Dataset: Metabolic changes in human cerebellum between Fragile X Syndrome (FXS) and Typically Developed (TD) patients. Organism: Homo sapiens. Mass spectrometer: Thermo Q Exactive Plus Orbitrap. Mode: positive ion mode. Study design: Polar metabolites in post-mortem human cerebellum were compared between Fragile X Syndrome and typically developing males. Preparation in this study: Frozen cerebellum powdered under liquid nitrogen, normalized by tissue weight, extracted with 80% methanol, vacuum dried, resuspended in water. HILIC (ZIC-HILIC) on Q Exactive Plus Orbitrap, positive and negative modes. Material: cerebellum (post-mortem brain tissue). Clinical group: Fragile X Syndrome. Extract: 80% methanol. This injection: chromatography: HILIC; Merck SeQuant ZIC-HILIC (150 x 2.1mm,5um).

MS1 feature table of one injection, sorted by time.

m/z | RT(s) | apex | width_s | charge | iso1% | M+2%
125.082 | 703 | 2.4e4 | 41 | - | - | -
370.201 | 703 | 1.9e4 | 9 | - | - | -
144.102 | 704 | 2.0e5 | 19 | - | - | -
133.101 | 704 | 3.3e4 | 109 | - | - | -
208.133 | 704 | 3.1e4 | 54 | - | - | -
308.007 | 704 | 2.8e4 | 44 | - | - | -
115.095 | 704 | 2.4e4 | 15 | - | - | -
181.122 | 704 | 2.1e4 | 22 | - | - | -
87.045 | 704 | 2.0e4 | 20 | - | - | -
711.863 | 706 | 3.7e4 | 32 | - | - | -
180.138 | 706 | 2.5e4 | 31 | - | - | -
136.112 | 706 | 2.3e4 | 26 | - | - | -
195.088 | 706 | 2.0e4 | 17 | - | - | -
307.948 | 707 | 3.1e4 | 110 | - | - | -
254.898 | 707 | 2.5e4 | 29 | - | - | -
158.165 | 707 | 2.5e4 | 10 | - | - | -
224.881 | 707 | 2.1e4 | 10 | - | - | -
210.197 | 707 | 1.8e4 | 10 | - | - | -
309.041 | 709 | 3.0e4 | 69 | - | - | -
94.066 | 709 | 2.4e4 | 70 | - | - | -
249.893 | 709 | 2.1e4 | 13 | - | - | -
114.105 | 709 | 1.8e4 | 7 | - | - | -
201.976 | 710 | 4.1e4 | 122 | - | - | -
166.123 | 710 | 2.5e4 | 23 | - | - | -
256.916 | 711 | 5.3e4 | 217 | - | - | -
755.048 | 711 | 3.6e4 | 16 | - | - | -
176.092 | 711 | 2.8e4 | 19 | - | - | -
262.970 | 711 | 2.1e4 | 15 | - | - | -
251.070 | 711 | 2.0e4 | 10 | - | - | -
241.216 | 711 | 1.9e4 | 13 | - | - | -
105.045 | 711 | 1.9e4 | 10 | - | - | -
855.935 | 713 | 5.9e4 | 12 | - | - | -
753.518 | 713 | 2.1e4 | 9 | - | - | -
712.006 | 714 | 4.5e4 | 17 | - | - | -
246.181 | 714 | 4.1e4 | 19 | - | - | -
173.165 | 714 | 2.5e4 | 29 | - | - | -
126.078 | 714 | 2.1e4 | 45 | - | - | -
152.107 | 716 | 2.7e4 | 86 | - | - | -
96.064 | 716 | 2.3e4 | 30 | - | - | -
138.091 | 716 | 2.0e4 | 19 | - | - | -
285.181 | 717 | 2.6e4 | 58 | - | - | -
84.045 | 717 | 2.1e4 | 12 | - | - | -
185.117 | 717 | 2.0e4 | 16 | - | - | -
88.078 | 719 | 1.1e5 | 7 | - | - | -
134.081 | 719 | 3.7e4 | 44 | - | - | -
221.074 | 719 | 3.2e4 | 133 | - | - | -
136.912 | 719 | 3.0e4 | 58 | - | - | -
253.216 | 719 | 2.3e4 | 26 | - | - | -
212.081 | 720 | 2.8e4 | 36 | - | - | -
155.047 | 720 | 2.5e4 | 12 | - | - | -
229.236 | 720 | 2.2e4 | 17 | - | - | -
142.098 | 722 | 2.7e4 | 26 | - | - | -
221.928 | 722 | 2.4e4 | 35 | - | - | -
126.066 | 722 | 2.3e4 | 28 | - | - | -
167.082 | 723 | 4.1e4 | 22 | - | - | -
88.074 | 723 | 3.1e4 | 19 | - | - | -
81.070 | 723 | 2.1e4 | 35 | - | - | -
124.041 | 724 | 5.4e4 | 57 | - | - | -
610.184 | 724 | 2.2e4 | 22 | - | - | -
856.005 | 726 | 3.6e4 | 23 | - | - | -
164.136 | 726 | 2.9e4 | 42 | - | - | -
199.133 | 726 | 2.5e4 | 30 | - | - | -
132.089 | 726 | 2.5e4 | 42 | - | - | -
308.279 | 726 | 2.2e4 | 20 | - | - | -
143.118 | 726 | 2.1e4 | 33 | - | - | -
144.066 | 726 | 1.9e4 | 15 | - | - | -
184.889 | 727 | 3.6e4 | 76 | - | - | -
190.050 | 727 | 2.8e4 | 16 | - | - | -
155.957 | 727 | 2.7e4 | 35 | - | - | -
182.165 | 727 | 2.4e4 | 15 | - | - | -
148.061 | 727 | 2.3e4 | 12 | - | - | -
249.929 | 729 | 3.1e4 | 49 | - | - | -
300.906 | 729 | 3.0e4 | 83 | - | - | -
174.007 | 729 | 2.0e4 | 26 | - | - | -
241.216 | 729 | 1.6e4 | 10 | - | - | -
119.090 | 730 | 2.9e4 | 26 | - | - | -
180.902 | 730 | 2.6e4 | 15 | - | - | -
164.107 | 730 | 2.3e4 | 55 | - | - | -
247.897 | 730 | 2.2e4 | 15 | - | - | -
187.097 | 732 | 2.7e4 | 23 | - | - | -
830.589 | 732 | 2.6e4 | 10 | - | - | -
271.226 | 732 | 2.1e4 | 23 | - | - | -
131.082 | 732 | 2.0e4 | 16 | - | - | -
184.170 | 732 | 1.9e4 | 13 | - | - | -
181.122 | 733 | 2.2e4 | 20 | - | - | -
200.863 | 733 | 2.2e4 | 16 | - | - | -
84.045 | 733 | 2.0e4 | 10 | - | - | -
154.913 | 735 | 3.1e4 | 54 | - | - | -
155.107 | 735 | 2.9e4 | 84 | - | - | -
309.041 | 735 | 2.7e4 | 51 | - | - | -
226.180 | 735 | 2.7e4 | 17 | - | - | -
176.092 | 735 | 2.3e4 | 16 | - | - | -
256.263 | 735 | 1.8e4 | 16 | - | - | -
255.097 | 736 | 7.8e4 | 28 | - | - | -
182.009 | 736 | 2.6e4 | 80 | - | - | -
199.170 | 736 | 1.9e4 | 13 | - | - | -
488.358 | 738 | 3.4e4 | 78 | - | - | -
91.095 | 738 | 2.8e4 | 41 | - | - | -
213.149 | 738 | 2.5e4 | 32 | - | - | -
195.088 | 738 | 2.3e4 | 23 | - | - | -
238.936 | 738 | 2.3e4 | 33 | - | - | -
96.064 | 739 | 2.0e4 | 23 | - | - | -
156.984 | 739 | 1.6e4 | 22 | - | - | -
766.622 | 740 | 3.0e4 | 6 | - | - | -
166.065 | 740 | 2.7e4 | 20 | - | - | -
116.976 | 740 | 2.5e4 | 10 | - | - | -
123.081 | 740 | 2.1e4 | 30 | - | - | -
182.118 | 740 | 2.0e4 | 17 | - | - | -
136.112 | 740 | 1.9e4 | 9 | - | - | -
128.143 | 740 | 1.9e4 | 17 | - | - | -
134.118 | 740 | 1.7e4 | 10 | - | - | -
199.011 | 740 | 1.6e4 | 10 | - | - | -
168.069 | 742 | 7.3e4 | 15 | - | - | -
250.927 | 742 | 6.0e4 | 304 | - | - | -
160.116 | 742 | 2.5e4 | 33 | - | - | -
198.185 | 742 | 2.3e4 | 26 | - | - | -
195.138 | 742 | 2.0e4 | 17 | - | - | -
336.310 | 742 | 1.9e4 | 17 | - | - | -
187.108 | 742 | 1.9e4 | 15 | - | - | -
192.138 | 743 | 2.4e4 | 52 | - | - | -
83.050 | 743 | 2.3e4 | 32 | - | - | -
126.103 | 743 | 2.2e4 | 10 | - | - | -
161.128 | 743 | 1.9e4 | 12 | - | - | -
932.822 | 745 | 4.1e4 | 19 | - | - | -
138.074 | 745 | 3.7e4 | 22 | - | - | -
233.169 | 745 | 3.4e4 | 16 | - | - | -
156.158 | 745 | 2.7e4 | 113 | - | - | -
124.076 | 745 | 2.4e4 | 36 | - | - | -
98.985 | 746 | 2.5e4 | 42 | - | - | -
228.123 | 746 | 2.4e4 | 23 | - | - | -
325.220 | 746 | 2.4e4 | 64 | - | - | -
245.020 | 746 | 2.3e4 | 13 | - | - | -
240.988 | 746 | 2.1e4 | 19 | - | - | -
146.165 | 748 | 6.1e4 | 25 | - | - | -
333.169 | 748 | 5.9e4 | 16 | - | - | -
231.069 | 748 | 3.6e4 | 20 | - | - | -
115.095 | 748 | 2.4e4 | 10 | - | - | -
342.950 | 748 | 2.3e4 | 10 | - | - | -
209.075 | 748 | 2.0e4 | 16 | - | - | -
191.077 | 749 | 1.8e5 | 17 | - | - | -
169.095 | 749 | 1.2e5 | 15 | - | - | -
243.025 | 749 | 5.4e4 | 17 | - | - | -
245.057 | 749 | 4.2e4 | 17 | - | - | -
191.023 | 749 | 3.7e4 | 13 | - | - | -
134.081 | 749 | 3.7e4 | 13 | - | - | -
349.138 | 749 | 3.1e4 | 10 | - | - | -
322.991 | 749 | 2.8e4 | 15 | - | - | -
210.109 | 749 | 2.7e4 | 13 | - | - | -
153.102 | 749 | 2.7e4 | 94 | - | - | -
254.147 | 749 | 2.5e4 | 10 | - | - | -
208.133 | 749 | 2.4e4 | 36 | - | - | -
149.096 | 749 | 2.2e4 | 17 | - | - | -
610.183 | 749 | 2.1e4 | 13 | - | - | -
244.059 | 751 | 1.4e5 | 17 | - | - | -
246.181 | 751 | 1.2e5 | 15 | - | - | -
358.200 | 751 | 6.2e4 | 13 | - | - | -
246.054 | 751 | 4.8e4 | 17 | - | - | -
225.014 | 751 | 4.1e4 | 17 | - | - | -
365.105 | 751 | 3.9e4 | 65 | - | - | -
136.087 | 751 | 2.9e4 | 168 | - | - | -
148.110 | 751 | 2.3e4 | 7 | - | - | -
218.186 | 751 | 2.2e4 | 10 | - | - | -
308.997 | 751 | 2.1e4 | 17 | - | - | -
120.066 | 751 | 1.8e4 | 12 | - | - | -
244.023 | 752 | 3.4e4 | 13 | - | - | -
207.051 | 752 | 3.0e4 | 16 | - | - | -
235.080 | 752 | 2.9e4 | 28 | - | - | -
311.036 | 752 | 2.6e4 | 20 | - | - | -
155.047 | 752 | 2.2e4 | 9 | - | - | -
183.186 | 754 | 3.0e4 | 39 | - | - | -
143.118 | 754 | 2.6e4 | 15 | - | - | -
227.164 | 754 | 2.6e4 | 13 | - | - | -
157.097 | 754 | 2.5e4 | 62 | - | - | -
302.196 | 754 | 1.9e4 | 9 | - | - | -
98.060 | 754 | 1.8e4 | 12 | - | - | -
125.082 | 755 | 2.1e4 | 36 | - | - | -
197.154 | 755 | 1.9e4 | 20 | - | - | -
294.227 | 755 | 1.7e4 | 28 | - | - | -
132.077 | 756 | 1.7e5 | 6 | - | - | -
124.041 | 756 | 4.5e4 | 29 | - | - | -
183.102 | 756 | 3.0e4 | 185 | - | - | -
200.201 | 756 | 2.6e4 | 38 | - | - | -
171.157 | 756 | 2.4e4 | 13 | - | - | -
100.040 | 756 | 2.3e4 | 46 | - | - | -
271.227 | 756 | 2.2e4 | 17 | - | - | -
126.078 | 756 | 2.2e4 | 33 | - | - | -
256.176 | 756 | 2.2e4 | 17 | - | - | -
200.863 | 756 | 2.0e4 | 6 | - | - | -
155.107 | 758 | 3.2e4 | 26 | - | - | -
437.345 | 758 | 2.5e4 | 33 | - | - | -
210.197 | 758 | 2.4e4 | 23 | - | - | -
141.051 | 758 | 2.3e4 | 57 | - | - | -
251.201 | 758 | 2.0e4 | 9 | - | - | -
195.088 | 758 | 2.0e4 | 13 | - | - | -
156.955 | 758 | 1.7e4 | 22 | - | - | -
200.128 | 759 | 3.3e4 | 129 | - | - | -
214.981 | 759 | 3.1e4 | 122 | - | - | -
190.050 | 759 | 2.1e4 | 36 | - | - | -
156.918 | 759 | 1.9e4 | 12 | - | - | -
577.413 | 761 | 3.3e4 | 105 | - | - | -
